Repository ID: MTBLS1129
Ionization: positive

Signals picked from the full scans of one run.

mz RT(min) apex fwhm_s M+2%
336.325 8.29 9.2e3 3 -
125.084 8.30 1.9e4 30 -
677.557 8.30 4.7e3 11 -
357.138 8.31 8.7e3 69 -
767.574 8.32 5.3e3 4 -
165.112 8.32 4.0e3 53 -
359.240 8.33 8.1e3 68 -
247.167 8.34 4.9e3 22 -
785.582 8.34 2.4e4 66 -
341.304 8.36 1.8e4 3 -
312.090 8.36 6.1e3 4 23
685.434 8.37 7.9e3 12 14
708.499 8.39 1.2e4 22 13
767.565 8.39 4.9e3 3 -
633.147 8.39 4.7e3 3 46
248.055 8.40 4.5e3 34 -
166.105 8.41 6.6e3 17 -
522.599 8.41 1.4e4 4 9
118.122 8.41 8.2e3 6 -
663.453 8.42 1.5e4 13 -
149.082 8.42 5.5e3 51 -
621.432 8.43 5.3e3 10 -
217.104 8.44 7.8e3 19 -
236.070 8.44 7.0e3 37 -
776.585 8.44 5.1e3 3 -
726.552 8.45 5.8e3 7 -
138.100 8.45 5.8e3 3 -
125.085 8.46 2.2e4 61 -
737.514 8.46 5.6e3 3 -
669.411 8.47 4.0e3 3 -
688.532 8.48 1.7e4 4 -
689.546 8.48 9.6e3 6 -
229.139 8.48 8.9e3 3 -
220.023 8.48 5.4e3 16 -
693.490 8.48 1.0e4 4 -
644.508 8.50 2.0e4 4 -
649.464 8.50 1.7e4 4 8
284.293 8.51 2.4e4 1 -
332.332 8.51 2.0e4 2 -
312.326 8.51 1.1e4 2 -
167.993 8.51 7.4e3 2 -
280.093 8.51 5.9e3 3 -
605.438 8.51 2.8e4 3 -
577.413 8.51 7.1e3 12 -
471.331 8.51 4.4e3 22 -
628.511 8.51 4.1e3 4 -
561.414 8.52 3.2e4 4 6
517.386 8.52 2.1e4 4 -
600.482 8.52 2.1e4 4 7
556.456 8.52 1.8e4 4 7
229.142 8.52 9.7e3 3 -
473.360 8.52 6.6e3 4 -
512.425 8.52 5.9e3 4 -
584.489 8.52 5.0e3 5 -
540.459 8.52 4.4e3 4 -
512.433 8.53 5.8e3 4 -
428.336 8.53 4.3e3 12 -
140.996 8.54 4.2e3 2 -
138.102 8.55 6.5e3 47 -
236.070 8.55 6.2e3 19 -
248.059 8.55 4.3e3 3 -
229.139 8.56 9.9e3 3 -
708.511 8.58 5.4e3 2 -
248.055 8.58 4.7e3 14 -
247.167 8.58 4.3e3 5 -
413.474 8.59 1.3e4 2 -
220.023 8.59 5.5e3 5 -
429.239 8.59 4.8e3 3 -
149.023 8.59 1.3e4 3 -
229.142 8.62 8.8e3 2 -
550.627 8.63 8.7e3 5 10
166.105 8.63 6.9e3 34 -
165.113 8.63 4.1e3 8 -
261.130 8.63 7.2e3 11 -
707.539 8.64 4.5e3 9 -
728.519 8.65 5.6e3 19 -
234.040 8.65 2.1e4 157 -
459.302 8.66 6.0e3 3 -
220.023 8.66 5.9e3 4 -
706.534 8.67 1.1e4 14 -
357.135 8.71 5.8e3 3 -
321.315 8.75 6.4e3 3 -
357.138 8.75 5.2e3 23 -
217.104 8.78 6.5e3 2 -
220.026 8.78 5.6e3 9 -
229.139 8.79 7.0e3 4 -
166.101 8.80 5.8e3 3 -
217.107 8.80 6.1e3 2 -
248.055 8.83 4.3e3 16 -
312.324 8.83 1.1e4 3 -
217.104 8.84 6.3e3 2 -
441.296 8.85 4.3e3 6 -
229.142 8.86 6.5e3 5 -
520.506 8.87 4.6e3 8 -
236.070 8.89 4.0e3 7 -
405.263 8.91 6.4e3 7 -
209.200 9.00 2.5e4 2 -
332.330 9.00 1.9e4 2 -
312.325 9.00 1.3e4 1 -
140.998 9.00 9.0e3 3 -
